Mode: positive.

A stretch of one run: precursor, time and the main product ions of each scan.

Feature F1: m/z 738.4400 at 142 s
70.069   24; 84.048   37; 86.099   12; 102.060   35
115.092   93; 136.082   100; 226.129   48; 231.106   15
249.169   14; 674.486   12

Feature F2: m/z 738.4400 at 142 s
70.068   35; 84.049   44; 102.060   29; 115.090   100
119.054   15; 136.081   84; 198.131   12; 226.125   41
249.171   16; 389.197   13

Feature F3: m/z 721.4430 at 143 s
70.070   37; 84.049   34; 102.059   57; 115.091   100
136.081   20; 197.134   41; 198.132   28; 226.126   94
339.212   28; 462.231   18

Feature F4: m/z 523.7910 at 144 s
91.057   35; 95.088   11; 107.054   16; 119.054   15
125.074   11; 136.080   100; 226.263   87; 227.263   18
233.101   13; 268.272   12

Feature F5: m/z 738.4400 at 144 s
70.069   37; 84.049   18; 86.100   30; 102.057   25
115.092   83; 136.081   100; 137.088   19; 226.127   35
249.167   37; 673.476   20

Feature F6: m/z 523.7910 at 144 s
84.048   15; 87.059   14; 91.061   14; 102.057   15
107.051   18; 119.053   24; 136.082   100; 202.088   11
226.261   98; 227.265   16

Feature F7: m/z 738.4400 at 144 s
70.070   25; 84.049   28; 102.059   27; 115.090   73
136.080   100; 141.109   13; 226.128   53; 249.170   16
389.190   11; 407.199   12

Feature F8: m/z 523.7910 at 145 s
91.058   18; 102.061   9; 107.055   17; 119.056   10
125.079   9; 136.080   100; 181.067   9; 205.100   10
216.073   9; 226.264   58

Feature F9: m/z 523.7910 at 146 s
74.066   13; 84.046   15; 87.060   18; 107.052   15
136.081   100; 140.041   15; 188.081   13; 212.244   15
226.260   62; 264.275   15

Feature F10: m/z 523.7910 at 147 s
109.041   15; 111.057   16; 116.068   18; 136.081   100
147.049   15; 188.076   16; 226.262   60; 227.262   31
259.740   18; 287.959   20

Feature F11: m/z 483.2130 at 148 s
102.093   8; 103.066   7; 119.052   7; 136.071   7
242.110   11; 275.133   7; 347.819   14; 366.851   9
388.804   9; 483.212   100

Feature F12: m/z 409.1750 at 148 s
109.080   3; 187.132   3; 219.102   4; 231.150   3
233.130   6; 277.802   3; 278.135   4; 289.843   5
338.862   4; 409.176   100

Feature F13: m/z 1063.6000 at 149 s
136.082   23; 226.259   100; 227.262   30; 327.311   35
369.318   29; 382.317   46; 438.358   21; 518.199   21
778.459   22; 1010.522   22

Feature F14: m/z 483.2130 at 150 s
123.114   82; 145.049   73; 173.097   100; 195.075   89
208.121   73; 221.117   73; 248.018   98; 272.143   78
347.829   96; 350.259   96

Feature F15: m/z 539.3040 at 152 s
70.069   21; 96.049   18; 98.066   42; 126.059   6
152.113   100; 153.116   9; 249.163   6; 263.149   50
264.150   6; 316.166   5

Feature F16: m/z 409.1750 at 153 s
131.094   3; 258.887   2; 264.998   2; 265.995   3
289.106   4; 290.084   5; 305.084   2; 307.053   11
330.266   3; 409.172   100

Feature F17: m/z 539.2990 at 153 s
70.070   19; 96.049   9; 98.065   23; 126.060   8
152.112   100; 153.116   8; 195.114   6; 249.166   7
263.147   48; 264.152   9

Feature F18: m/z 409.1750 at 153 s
81.073   5; 156.993   8; 205.990   8; 224.971   16
250.994   4; 268.087   4; 307.047   22; 350.813   5
394.084   5; 409.174   100

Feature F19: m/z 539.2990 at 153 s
70.070   18; 96.047   8; 98.063   23; 110.062   4
126.061   7; 152.112   100; 153.116   18; 263.148   48
264.151   7; 360.200   5

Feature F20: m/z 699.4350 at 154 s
70.070   43; 84.046   30; 86.101   65; 102.059   41
115.092   100; 136.080   24; 139.126   22; 208.142   22
226.127   73; 249.164   23

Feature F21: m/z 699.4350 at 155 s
70.071   22; 84.047   30; 86.097   21; 102.060   21
115.090   100; 226.124   60; 227.115   17; 231.107   14
627.424   17; 653.373   21

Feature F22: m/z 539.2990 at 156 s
70.069   16; 96.042   10; 98.065   28; 110.064   12
111.080   6; 126.059   18; 152.112   100; 263.148   35
290.125   5; 315.109   7

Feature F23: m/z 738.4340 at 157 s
84.048   39; 102.061   35; 115.091   47; 120.085   71
152.114   63; 226.126   34; 231.118   38; 263.147   100
279.178   27; 360.203   63

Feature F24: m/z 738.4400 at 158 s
115.091   36; 120.085   35; 152.114   40; 226.124   67
230.132   21; 233.169   20; 263.146   100; 279.179   23
360.203   32; 394.309   24

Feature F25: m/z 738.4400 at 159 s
70.068   39; 84.048   59; 86.100   26; 102.060   45
115.091   100; 120.084   46; 152.113   39; 226.127   58
263.147   57; 360.206   37

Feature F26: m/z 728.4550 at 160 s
70.068   42; 84.047   32; 102.060   51; 115.092   100
169.141   33; 214.162   30; 226.125   91; 231.103   29
268.274   27; 280.035   27

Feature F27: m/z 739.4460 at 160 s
70.071   36; 84.050   62; 86.100   32; 102.059   76
115.090   100; 120.084   22; 226.127   77; 249.169   22
319.184   23; 432.264   24

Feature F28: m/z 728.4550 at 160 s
70.069   26; 84.049   43; 86.099   28; 102.057   39
115.090   100; 198.131   37; 214.160   21; 226.125   88
268.274   26; 391.188   27

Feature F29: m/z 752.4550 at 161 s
70.069   15; 84.048   17; 86.102   21; 102.059   49
115.091   100; 136.080   66; 198.130   19; 226.126   51
247.116   28; 249.168   23

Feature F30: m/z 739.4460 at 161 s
70.069   23; 84.050   52; 86.099   44; 97.078   29
102.059   70; 115.091   100; 120.085   26; 210.094   23
256.111   47; 532.290   26

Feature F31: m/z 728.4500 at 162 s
70.069   37; 84.048   56; 86.101   30; 102.059   52
115.091   91; 183.155   18; 198.132   34; 226.125   100
268.273   24; 698.411   19

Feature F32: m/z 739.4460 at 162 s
70.071   27; 84.049   46; 86.100   26; 102.063   35
115.092   100; 120.085   37; 136.079   39; 150.053   45
151.082   32; 381.229   37

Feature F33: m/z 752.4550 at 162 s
70.069   22; 84.049   26; 86.103   18; 102.059   30
115.091   100; 136.081   60; 169.140   16; 226.125   45
249.166   22; 389.189   16

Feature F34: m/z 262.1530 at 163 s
146.100   8; 186.097   8; 187.106   14; 202.132   4
203.136   15; 232.104   18; 246.120   100; 247.127   33
248.127   4; 262.153   21

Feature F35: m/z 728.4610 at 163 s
70.071   40; 84.049   28; 86.100   22; 102.060   43
115.091   100; 169.131   24; 169.143   25; 226.127   74
339.212   21; 570.341   19

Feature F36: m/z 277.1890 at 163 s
131.092   10; 132.910   17; 133.918   31; 149.912   17
150.920   11; 179.113   100; 180.117   14; 219.146   14
235.177   94; 236.181   17

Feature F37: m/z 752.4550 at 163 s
70.069   34; 84.049   29; 102.058   32; 115.091   100
136.081   70; 226.125   52; 231.103   19; 247.116   17
376.168   15; 673.470   15

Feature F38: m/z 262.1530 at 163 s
145.094   4; 146.101   5; 186.098   13; 187.105   15
202.129   4; 203.138   17; 232.104   13; 246.122   100
247.128   32; 262.153   25

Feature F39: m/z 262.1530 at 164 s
146.103   4; 186.097   15; 187.105   16; 188.114   5
203.137   16; 206.088   4; 232.105   12; 246.120   100
247.126   35; 262.153   29

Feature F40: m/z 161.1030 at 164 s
77.043   42; 91.058   50; 103.058   44; 105.074   43
115.059   48; 121.069   59; 127.059   39; 128.067   38
131.055   100; 145.071   46

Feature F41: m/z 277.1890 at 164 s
123.051   9; 132.910   11; 133.916   10; 149.912   10
163.083   9; 179.113   100; 180.117   10; 219.145   11
235.178   86; 236.180   13

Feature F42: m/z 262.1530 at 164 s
146.101   6; 186.098   12; 187.105   16; 203.138   14
205.081   3; 232.105   13; 246.121   100; 247.128   27
248.130   4; 262.154   24

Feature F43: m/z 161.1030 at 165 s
77.043   49; 91.059   44; 103.059   60; 105.075   55
115.059   49; 117.075   47; 128.067   44; 131.055   100
145.070   55; 146.077   59

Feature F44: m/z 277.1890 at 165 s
123.049   7; 132.909   10; 133.918   11; 163.081   7
179.113   100; 180.116   13; 217.166   9; 219.145   12
235.177   86; 236.178   11

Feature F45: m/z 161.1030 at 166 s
77.043   51; 91.058   54; 103.059   48; 105.075   55
115.058   47; 121.070   65; 127.060   37; 131.054   100
145.070   64; 146.078   40

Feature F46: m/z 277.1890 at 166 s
123.049   10; 131.091   8; 133.918   11; 149.911   8
179.113   100; 180.116   9; 217.165   10; 219.148   14
235.177   91; 236.181   16

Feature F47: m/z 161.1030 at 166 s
77.043   40; 91.058   46; 103.059   53; 105.074   47
115.059   36; 117.075   34; 121.070   48; 131.055   100
145.070   48; 146.079   41

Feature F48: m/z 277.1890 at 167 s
129.073   8; 132.910   15; 133.916   10; 149.913   9
179.113   93; 180.116   9; 217.165   12; 219.147   9
235.176   100; 236.180   12

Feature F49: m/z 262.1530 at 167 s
146.102   4; 186.098   13; 187.105   13; 203.137   14
206.091   4; 232.104   11; 246.121   100; 247.127   33
248.131   4; 262.153   26

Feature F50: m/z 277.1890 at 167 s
132.909   16; 133.917   34; 149.911   16; 163.083   10
179.113   99; 180.113   12; 217.167   11; 219.146   14
235.178   100; 236.180   12

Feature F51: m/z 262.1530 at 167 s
145.069   5; 146.102   5; 186.096   12; 187.106   13
203.138   13; 232.104   13; 246.121   100; 247.127   31
248.131   4; 262.152   30

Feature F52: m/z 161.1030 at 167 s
77.041   53; 91.058   74; 103.059   48; 105.074   74
121.069   55; 127.059   37; 128.068   42; 131.053   100
145.070   55; 146.077   44

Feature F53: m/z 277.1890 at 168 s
132.909   53; 133.918   61; 149.912   31; 150.920   35
167.923   19; 179.113   94; 180.117   14; 219.148   14
235.176   100; 236.181   17

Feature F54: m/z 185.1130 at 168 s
77.043   34; 91.060   37; 103.058   100; 104.056   54
115.060   74; 116.054   30; 117.062   46; 143.079   23
144.086   36; 185.114   92

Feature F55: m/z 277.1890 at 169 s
107.087   13; 132.909   71; 133.915   100; 149.913   69
150.920   26; 151.926   19; 167.923   34; 168.928   17
179.114   73; 235.177   71

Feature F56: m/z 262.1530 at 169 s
146.066   6; 146.103   6; 186.095   9; 187.105   18
203.136   11; 205.086   6; 232.108   9; 246.121   100
247.126   34; 262.151   30

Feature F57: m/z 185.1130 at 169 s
77.043   23; 89.044   16; 91.057   57; 103.060   56
104.058   49; 115.058   100; 116.052   25; 116.067   18
144.086   27; 170.090   28

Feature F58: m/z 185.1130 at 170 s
91.059   100; 103.056   40; 104.054   42; 115.059   100
116.067   23; 117.059   20; 117.076   20; 118.072   55
143.079   47; 185.110   48

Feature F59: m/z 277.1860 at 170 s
132.908   95; 133.917   100; 149.911   71; 150.919   40
151.925   22; 167.923   35; 179.114   14; 180.925   12
201.054   17; 235.171   24

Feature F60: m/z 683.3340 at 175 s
107.048   2; 120.087   14; 124.103   3; 139.127   10
166.092   7; 218.126   2; 436.212   2; 524.684   2
608.263   2; 683.339   100

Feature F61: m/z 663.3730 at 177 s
107.054   4; 135.087   16; 136.093   4; 137.087   3
185.098   2; 365.118   8; 421.143   3; 501.328   2
531.375   2; 663.375   100

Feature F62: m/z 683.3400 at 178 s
79.061   4; 99.096   4; 120.086   11; 135.079   4
139.127   19; 166.096   8; 290.032   5; 605.722   5
607.285   5; 683.338   100

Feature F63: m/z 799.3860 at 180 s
239.187   1; 324.135   1; 410.164   4; 507.249   1
547.820   1; 589.321   1; 589.657   1; 709.321   1
783.142   1; 799.386   100

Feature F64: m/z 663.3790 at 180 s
245.060   2; 307.124   3; 347.105   5; 365.114   14
447.288   3; 501.323   10; 527.733   5; 613.766   2
645.225   4; 663.374   100

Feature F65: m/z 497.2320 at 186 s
103.059   8; 152.996   8; 170.156   10; 239.097   7
248.937   6; 262.010   10; 277.960   7; 278.131   7
455.190   11; 497.225   100

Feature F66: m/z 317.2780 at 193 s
67.056   21; 69.067   21; 79.062   11; 81.073   37
83.092   12; 95.090   100; 96.094   17; 109.109   13
169.937   9; 195.124   10

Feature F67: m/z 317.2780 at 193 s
69.071   17; 71.090   11; 79.059   21; 81.074   90
95.090   100; 109.105   31; 123.120   9; 239.127   9
258.872   8; 298.326   12

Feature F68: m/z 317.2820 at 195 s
65.041   15; 81.072   100; 85.106   17; 93.075   14
95.089   60; 96.096   20; 106.090   12; 109.105   38
135.125   12; 170.104   20

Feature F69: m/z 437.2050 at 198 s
81.075   10; 83.089   9; 95.090   15; 109.107   6
111.122   6; 155.015   8; 268.270   45; 299.266   100
317.265   5; 437.206   94

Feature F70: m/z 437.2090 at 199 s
80.010   1; 109.105   2; 123.121   1; 207.221   1
268.272   11; 299.266   32; 303.127   5; 437.205   100

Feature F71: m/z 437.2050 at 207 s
86.101   6; 95.091   5; 98.986   7; 137.134   8
155.016   6; 268.279   6; 274.169   16; 299.263   40
303.125   20; 437.210   100

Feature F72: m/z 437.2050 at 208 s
81.077   8; 85.108   16; 95.091   9; 268.198   6
268.275   14; 289.180   6; 291.063   9; 299.269   35
317.266   7; 437.206   100

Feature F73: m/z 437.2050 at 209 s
136.089   7; 166.127   11; 178.037   7; 183.150   13
231.105   12; 268.269   29; 299.270   34; 303.131   15
345.834   9; 437.204   100

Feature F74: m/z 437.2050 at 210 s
104.068   8; 109.109   24; 150.131   16; 157.108   7
284.210   11; 295.826   8; 299.271   28; 303.115   45
311.155   9; 437.203   100

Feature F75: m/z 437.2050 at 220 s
132.087   2; 146.098   3; 171.077   2; 243.098   3
266.145   3; 274.152   2; 292.133   4; 299.266   4
342.328   3; 437.207   100

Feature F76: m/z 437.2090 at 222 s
74.067   7; 121.103   5; 166.162   6; 207.121   5
247.234   9; 259.102   5; 274.145   6; 303.121   10
396.839   10; 437.210   100

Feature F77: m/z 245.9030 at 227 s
79.062   7; 91.058   11; 124.091   100; 132.910   47
136.082   8; 142.927   9; 149.912   47; 160.078   8
165.928   16; 167.932   18

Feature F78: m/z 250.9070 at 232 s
127.015   7; 132.910   100; 133.017   10; 149.917   49
150.919   24; 158.963   8; 167.923   54; 168.008   14
195.114   11; 218.927   14

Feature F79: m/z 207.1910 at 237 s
78.987   16; 94.070   38; 120.963   7; 121.081   9
122.112   11; 135.097   57; 136.105   100; 137.111   39
149.113   13; 207.192   25

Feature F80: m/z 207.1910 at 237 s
78.989   12; 121.084   15; 122.086   13; 122.953   14
135.097   63; 136.105   100; 137.112   39; 149.111   20
150.116   8; 207.190   23

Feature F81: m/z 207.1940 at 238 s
78.990   19; 94.068   12; 102.039   9; 120.959   13
121.075   9; 135.096   40; 136.105   100; 137.110   33
138.971   9; 149.111   17

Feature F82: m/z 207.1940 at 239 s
78.988   16; 94.072   17; 118.071   16; 120.053   16
135.097   50; 136.104   100; 137.109   40; 138.115   21
149.111   29; 207.193   18

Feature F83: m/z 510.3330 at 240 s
86.105   4; 94.068   3; 96.081   3; 114.095   100
116.075   3; 125.104   7; 299.270   22; 300.272   5
360.083   3; 428.848   16

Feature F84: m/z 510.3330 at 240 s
97.073   8; 114.097   100; 123.119   18; 132.107   13
165.098   13; 234.134   9; 286.258   10; 292.163   14
299.241   7; 299.269   23

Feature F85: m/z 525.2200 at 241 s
105.072   8; 117.059   20; 155.093   7; 173.098   23
199.085   6; 236.246   100; 237.246   23; 286.265   27
466.229   18; 523.627   7

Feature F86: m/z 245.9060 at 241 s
115.048   12; 116.053   10; 124.091   100; 128.054   14
144.049   12; 145.081   8; 147.914   14; 148.094   33
149.910   23; 149.920   12

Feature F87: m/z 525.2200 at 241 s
117.059   24; 173.109   12; 236.246   100; 237.248   37
237.262   9; 286.264   44; 384.327   11; 407.778   18
425.799   24; 465.197   31

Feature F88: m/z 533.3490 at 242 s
111.094   11; 137.114   68; 138.105   5; 155.125   100
217.087   29; 235.093   96; 236.094   14; 299.270   7
387.294   4; 407.819   8

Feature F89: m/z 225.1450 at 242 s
115.060   48; 128.066   100; 130.071   38; 131.128   25
141.075   59; 147.095   62; 194.094   35; 209.115   24
210.116   35; 225.146   87

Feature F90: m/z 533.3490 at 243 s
111.100   9; 137.113   100; 138.116   6; 155.123   70
217.083   25; 235.093   84; 236.096   7; 299.268   6
474.808   3; 515.321   2

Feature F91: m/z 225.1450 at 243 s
115.061   27; 128.067   100; 130.075   28; 141.074   23
142.084   18; 147.098   18; 168.087   21; 209.115   23
210.124   20; 225.147   64

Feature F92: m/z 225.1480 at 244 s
115.060   57; 127.060   46; 128.066   100; 130.068   24
168.083   30; 196.102   24; 209.111   34; 210.123   22
211.126   35; 225.145   72

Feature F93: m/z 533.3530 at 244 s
96.086   5; 103.080   5; 137.112   86; 138.113   7
155.124   85; 156.125   12; 217.082   25; 235.093   100
236.088   6; 435.241   6

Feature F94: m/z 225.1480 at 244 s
127.061   32; 128.066   100; 130.072   23; 141.074   21
142.080   19; 154.071   22; 195.099   29; 209.113   23
210.121   44; 225.148   37

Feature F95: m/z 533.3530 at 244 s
111.093   12; 118.072   6; 137.112   100; 138.119   10
155.125   95; 156.125   6; 203.787   3; 217.080   17
235.091   81; 474.818   4

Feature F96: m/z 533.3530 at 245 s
111.096   11; 137.112   100; 155.125   92; 156.127   18
181.140   5; 217.081   32; 218.083   5; 235.094   96
236.090   11; 264.140   6

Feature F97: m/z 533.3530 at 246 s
137.112   66; 155.123   80; 156.132   8; 217.081   28
235.093   100; 236.093   10; 238.165   7; 299.277   6
474.833   17; 515.344   6

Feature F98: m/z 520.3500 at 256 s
137.072   56; 152.037   7; 248.106   5; 290.124   6
308.131   23; 378.272   4; 378.296   5; 406.274   7
407.272   7; 520.352   100

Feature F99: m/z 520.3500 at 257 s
130.075   6; 136.076   3; 137.073   44; 191.081   3
194.048   4; 290.121   7; 308.136   9; 378.282   3
406.273   8; 520.353   100

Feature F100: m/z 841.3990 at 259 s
269.159   1; 442.173   2; 454.209   1; 750.906   1
781.363   1; 809.252   1; 809.456   1; 818.939   1
834.006   1; 841.399   100
